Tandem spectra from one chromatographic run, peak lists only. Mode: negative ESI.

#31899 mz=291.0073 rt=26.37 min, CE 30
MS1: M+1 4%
mass_to_charge: [59.014, 61.989, 127.001, 141.017, 280.094]
intensity: [37, 20, 100, 63, 12]

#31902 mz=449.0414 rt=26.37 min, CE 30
mass_to_charge: [87.009, 121.030, 141.017, 203.033, 302.939]
intensity: [40, 64, 27, 100, 23]

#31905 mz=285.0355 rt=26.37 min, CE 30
mass_to_charge: [59.014, 79.934, 120.993, 121.029, 141.018, 203.033, 255.924]
intensity: [34, 14, 15, 100, 15, 31, 16]

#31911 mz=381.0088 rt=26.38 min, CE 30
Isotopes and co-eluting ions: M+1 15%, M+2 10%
mass_to_charge: [114.210, 217.003, 339.286]
intensity: [12, 100, 12]

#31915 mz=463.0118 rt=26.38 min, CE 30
mass_to_charge: [51.738, 59.452, 59.939, 70.138, 78.350, 151.990, 217.003]
intensity: [14, 15, 15, 17, 15, 15, 100]

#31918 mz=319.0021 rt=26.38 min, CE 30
mass_to_charge: [59.014, 61.895, 72.993, 236.973]
intensity: [100, 14, 31, 53]

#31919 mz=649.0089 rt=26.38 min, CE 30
mass_to_charge: [100.934, 141.017, 157.012, 158.975, 159.977, 349.872, 367.187]
intensity: [63, 100, 36, 53, 18, 16, 19]

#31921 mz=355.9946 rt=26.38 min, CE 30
mass_to_charge: [60.605, 141.016, 180.531, 228.956]
intensity: [100, 98, 96, 100]

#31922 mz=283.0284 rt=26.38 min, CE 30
mass_to_charge: [83.105, 129.119, 200.945, 201.025, 201.077, 211.127, 217.931]
intensity: [21, 21, 100, 76, 25, 21, 20]

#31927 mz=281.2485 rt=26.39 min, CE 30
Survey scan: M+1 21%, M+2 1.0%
mass_to_charge: [116.972, 197.913, 281.249]
intensity: [3, 2, 100]

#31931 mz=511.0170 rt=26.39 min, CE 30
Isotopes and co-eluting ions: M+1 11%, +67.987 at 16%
mass_to_charge: [61.988, 101.002, 141.017, 183.005, 231.017, 261.096, 265.010, 404.712]
intensity: [11, 13, 100, 53, 7, 7, 26, 8]

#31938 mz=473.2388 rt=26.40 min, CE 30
mass_to_charge: [59.014, 87.009, 319.242]
intensity: [97, 100, 85]

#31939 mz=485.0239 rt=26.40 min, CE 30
mass_to_charge: [59.014, 141.017, 157.012, 254.322, 324.104]
intensity: [16, 100, 65, 14, 12]

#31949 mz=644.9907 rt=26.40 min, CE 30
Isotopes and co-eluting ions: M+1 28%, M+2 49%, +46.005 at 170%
mass_to_charge: [100.934, 158.977, 274.282, 629.459]
intensity: [100, 54, 56, 62]

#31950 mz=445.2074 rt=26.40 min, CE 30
mass_to_charge: [59.014, 96.897, 116.972, 136.849, 158.977, 330.004]
intensity: [100, 69, 83, 62, 73, 65]

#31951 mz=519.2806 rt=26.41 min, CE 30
mass_to_charge: [100.934, 148.940, 158.976, 344.055, 344.107]
intensity: [88, 57, 100, 55, 70]

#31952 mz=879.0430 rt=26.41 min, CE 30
mass_to_charge: [103.585, 122.409, 134.668, 141.017, 157.358, 294.889, 307.000]
intensity: [85, 100, 94, 97, 79, 88, 80]

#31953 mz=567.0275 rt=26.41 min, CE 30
mass_to_charge: [81.113, 141.017, 157.012, 158.975, 286.216]
intensity: [25, 100, 76, 30, 27]

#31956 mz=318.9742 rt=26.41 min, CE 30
mass_to_charge: [59.014, 72.993, 180.472]
intensity: [100, 34, 24]

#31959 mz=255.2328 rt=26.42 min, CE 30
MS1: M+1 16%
mass_to_charge: [87.008, 172.957, 255.233]
intensity: [1, 2, 100]

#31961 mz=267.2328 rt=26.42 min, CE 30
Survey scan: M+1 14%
mass_to_charge: [101.118, 239.111, 267.233]
intensity: [6, 6, 100]

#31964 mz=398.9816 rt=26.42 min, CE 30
mass_to_charge: [59.014, 141.182, 143.941, 202.231, 234.977, 353.026]
intensity: [100, 52, 57, 59, 91, 59]

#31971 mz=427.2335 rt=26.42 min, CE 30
mass_to_charge: [59.014, 109.895, 141.017, 174.952, 191.029, 248.247, 285.872, 427.233]
intensity: [26, 16, 84, 15, 18, 20, 15, 100]

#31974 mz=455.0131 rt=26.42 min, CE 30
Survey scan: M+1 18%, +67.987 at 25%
mass_to_charge: [127.002, 141.017, 256.258, 420.287]
intensity: [94, 100, 66, 62]

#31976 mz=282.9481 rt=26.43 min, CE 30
mass_to_charge: [59.014, 200.945, 201.026]
intensity: [13, 100, 7]

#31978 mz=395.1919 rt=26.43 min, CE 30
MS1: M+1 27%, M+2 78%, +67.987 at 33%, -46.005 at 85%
mass_to_charge: [52.524, 90.096, 94.043, 191.969, 211.524, 247.448]
intensity: [86, 78, 88, 86, 82, 100]

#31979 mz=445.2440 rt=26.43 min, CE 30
mass_to_charge: [58.197, 59.014, 100.025, 413.158]
intensity: [44, 100, 52, 55]

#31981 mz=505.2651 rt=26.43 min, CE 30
mass_to_charge: [60.018, 100.934, 302.527, 310.432, 502.737]
intensity: [52, 100, 52, 48, 56]

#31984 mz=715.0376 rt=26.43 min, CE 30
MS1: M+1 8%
mass_to_charge: [100.934, 118.901, 141.018, 283.995]
intensity: [91, 77, 100, 69]

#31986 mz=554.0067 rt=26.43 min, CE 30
mass_to_charge: [143.992, 291.895, 323.149, 444.039]
intensity: [100, 34, 34, 36]

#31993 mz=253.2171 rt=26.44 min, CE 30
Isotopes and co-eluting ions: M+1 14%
mass_to_charge: [119.907, 253.217]
intensity: [11, 100]

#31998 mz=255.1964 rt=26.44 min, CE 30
mass_to_charge: [121.029, 172.957, 217.985]
intensity: [52, 100, 53]

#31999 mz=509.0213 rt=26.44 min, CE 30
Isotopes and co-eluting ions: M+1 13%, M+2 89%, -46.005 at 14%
mass_to_charge: [61.491, 93.628, 112.236, 119.139, 141.016, 142.687, 189.639, 262.761]
intensity: [19, 17, 18, 20, 100, 20, 20, 19]

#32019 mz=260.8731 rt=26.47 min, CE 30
mass_to_charge: [53.719, 56.298, 59.014, 260.874]
intensity: [20, 19, 51, 100]

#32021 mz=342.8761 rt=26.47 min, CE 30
mass_to_charge: [52.023, 59.014, 127.040, 260.873]
intensity: [13, 31, 16, 100]

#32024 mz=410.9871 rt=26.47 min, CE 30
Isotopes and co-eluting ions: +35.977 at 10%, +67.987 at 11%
mass_to_charge: [131.166, 182.918, 246.982, 247.017]
intensity: [29, 29, 100, 28]

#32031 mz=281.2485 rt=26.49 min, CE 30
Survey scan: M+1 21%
mass_to_charge: [116.972, 281.249]
intensity: [1, 100]

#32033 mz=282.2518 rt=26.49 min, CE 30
mass_to_charge: [59.014, 136.820, 162.981, 163.076, 200.945, 251.282, 264.056, 282.252]
intensity: [12, 7, 6, 6, 100, 6, 7, 79]

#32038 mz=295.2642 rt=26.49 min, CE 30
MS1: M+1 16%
mass_to_charge: [59.303, 84.115, 101.210, 134.294, 295.265]
intensity: [17, 17, 15, 18, 100]

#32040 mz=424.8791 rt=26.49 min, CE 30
mass_to_charge: [61.988, 151.856, 260.874, 376.075]
intensity: [28, 25, 100, 25]

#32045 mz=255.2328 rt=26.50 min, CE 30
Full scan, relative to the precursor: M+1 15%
mass_to_charge: [87.009, 154.947, 172.958, 173.045, 238.869, 239.870, 255.233]
intensity: [1, 1, 2, 1, 1, 1, 100]

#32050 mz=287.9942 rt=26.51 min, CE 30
mass_to_charge: [59.014, 114.381, 127.603, 140.632]
intensity: [100, 9, 10, 9]

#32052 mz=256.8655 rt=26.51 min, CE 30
mass_to_charge: [95.017, 194.195, 218.182, 240.870, 252.051, 256.865]
intensity: [33, 37, 40, 51, 38, 100]

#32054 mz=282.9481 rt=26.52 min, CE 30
mass_to_charge: [57.034, 59.014, 81.034, 83.050, 99.045, 118.942, 200.945, 201.025, 201.076]
intensity: [2, 17, 2, 3, 3, 2, 100, 42, 2]

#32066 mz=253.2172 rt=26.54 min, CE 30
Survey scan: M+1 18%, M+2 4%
mass_to_charge: [51.020, 253.217]
intensity: [10, 100]

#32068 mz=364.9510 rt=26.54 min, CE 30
mass_to_charge: [59.014, 200.945, 201.026, 252.036, 282.949]
intensity: [10, 100, 61, 11, 15]

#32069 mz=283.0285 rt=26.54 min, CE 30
mass_to_charge: [59.014, 160.997, 200.945, 201.026]
intensity: [18, 9, 100, 78]

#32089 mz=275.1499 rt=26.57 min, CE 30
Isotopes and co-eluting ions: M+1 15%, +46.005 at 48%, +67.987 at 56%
mass_to_charge: [54.908, 59.014, 87.009, 171.022, 246.054, 275.152]
intensity: [50, 77, 46, 49, 51, 100]

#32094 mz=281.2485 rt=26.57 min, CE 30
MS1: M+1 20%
mass_to_charge: [116.972, 281.249]
intensity: [1, 100]

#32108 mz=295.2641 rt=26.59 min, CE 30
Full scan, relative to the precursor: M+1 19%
mass_to_charge: [249.088, 273.134, 295.265]
intensity: [13, 13, 100]

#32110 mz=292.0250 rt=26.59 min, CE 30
mass_to_charge: [59.014, 66.725, 96.288, 102.188, 141.308, 211.424, 261.234]
intensity: [100, 32, 30, 33, 26, 32, 27]

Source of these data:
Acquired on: Thermo Orbitrap ID-X Tribrid
Sample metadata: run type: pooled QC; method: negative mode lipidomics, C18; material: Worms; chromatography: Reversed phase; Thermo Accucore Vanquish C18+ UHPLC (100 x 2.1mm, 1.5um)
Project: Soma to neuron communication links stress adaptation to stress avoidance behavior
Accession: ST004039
